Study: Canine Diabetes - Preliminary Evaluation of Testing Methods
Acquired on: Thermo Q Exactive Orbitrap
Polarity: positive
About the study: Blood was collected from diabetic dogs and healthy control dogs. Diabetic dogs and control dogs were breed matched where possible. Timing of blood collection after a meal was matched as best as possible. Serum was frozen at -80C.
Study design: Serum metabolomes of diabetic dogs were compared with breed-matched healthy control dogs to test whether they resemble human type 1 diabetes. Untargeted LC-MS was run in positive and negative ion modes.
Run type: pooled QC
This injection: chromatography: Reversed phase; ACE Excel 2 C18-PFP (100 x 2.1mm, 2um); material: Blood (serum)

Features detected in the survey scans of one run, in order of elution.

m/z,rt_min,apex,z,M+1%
149.082,0.06,8.3e5,-,-
161.082,0.06,5.4e5,-,-
152.067,0.06,5.1e5,-,-
180.062,0.06,4.8e5,-,-
153.051,0.06,4.5e5,-,-
156.051,0.06,4.2e5,-,-
132.102,0.06,4.1e5,-,-
286.891,0.06,3.1e5,-,-
169.094,0.06,2.6e5,-,-
152.057,0.06,2.6e5,-,-
179.078,0.06,2.6e5,-,-
103.061,0.06,2.3e5,-,-
168.063,0.06,2.1e5,-,-
165.529,0.06,2.1e5,-,-
168.051,0.06,2.1e5,-,-
144.051,0.06,2.1e5,-,-
143.056,0.06,2.1e5,-,-
138.041,0.06,2.0e5,-,-
194.089,0.06,1.8e5,-,-
137.998,0.06,1.8e5,-,-
116.529,0.06,1.7e5,-,-
151.073,0.06,1.7e5,-,-
84.056,0.06,1.6e5,-,-
169.083,0.06,1.5e5,-,-
199.057,0.06,1.3e5,-,-
97.051,0.06,1.3e5,-,-
204.073,0.06,1.1e5,-,-
81.045,0.06,8.7e5,-,-
120.015,0.06,8.7e5,-,-
200.995,0.06,7.7e5,-,-
128.118,0.06,7.6e5,-,-
114.030,0.06,7.2e5,-,-
143.958,0.06,7.1e5,-,-
163.990,0.06,6.5e5,-,-
77.500,0.06,6.5e5,-,-
127.061,0.06,4.7e5,-,-
126.077,0.06,4.5e5,-,-
154.083,0.06,4.3e5,-,-
87.055,0.06,3.9e5,-,-
140.057,0.06,3.7e5,-,-
87.092,0.06,3.4e5,-,-
241.883,0.06,3.4e5,-,-
165.983,0.06,3.3e5,-,-
145.954,0.06,3.0e5,-,-
77.001,0.06,2.9e5,-,-
137.057,0.06,2.9e5,-,-
225.991,0.06,2.8e5,-,-
142.962,0.06,2.7e5,-,-
140.082,0.06,2.6e5,-,-
165.113,0.06,2.5e5,-,-
142.991,0.06,2.5e5,-,-
115.061,0.06,2.5e5,-,-
281.913,0.06,2.5e5,-,-
119.517,0.06,2.5e5,-,-
114.517,0.06,2.0e5,-,-
137.071,0.06,1.9e5,-,-
151.097,0.06,1.9e5,-,-
280.915,0.06,1.9e5,-,-
95.060,0.06,1.8e5,-,-
329.917,0.06,1.7e5,-,-
76.039,0.06,1.7e5,-,-
126.066,0.06,1.7e5,-,-
116.045,0.06,1.2e5,-,-
100.014,0.06,7.5e5,-,-
242.283,0.06,6.5e5,-,-
140.995,0.06,6.2e5,-,-
101.509,0.06,6.1e5,-,-
254.915,0.06,6.0e5,-,-
133.530,0.06,6.0e5,-,-
188.978,0.06,5.7e5,1,13
133.032,0.06,5.4e5,-,-
78.999,0.06,3.8e5,-,-
103.086,0.06,3.6e5,-,-
125.082,0.06,3.6e5,-,-
166.097,0.06,3.5e5,-,-
70.991,0.06,3.2e5,-,-
97.076,0.06,3.2e5,-,-
125.071,0.06,3.1e5,-,-
122.096,0.06,2.8e5,-,-
259.893,0.06,1.8e5,-,-
160.983,0.06,1.6e5,-,-
105.021,0.06,1.5e5,-,-
125.107,0.06,1.1e5,-,-
100.011,0.07,9.0e5,-,-
113.518,0.07,6.3e5,-,-
148.474,0.07,6.0e5,-,-
153.993,0.07,5.9e5,-,-
91.008,0.07,5.6e5,-,-
105.042,0.07,5.6e5,-,-
228.007,0.07,5.3e5,-,-
91.006,0.07,5.2e5,-,-
118.028,0.07,4.3e5,-,-
185.983,0.07,4.0e5,-,-
196.017,0.07,3.7e5,-,-
122.964,0.07,3.3e5,-,-
223.014,0.07,3.0e5,-,-
119.523,0.07,3.0e5,-,-
115.964,0.07,2.6e5,-,-
115.086,0.07,2.4e5,-,-
143.081,0.07,1.8e5,-,-
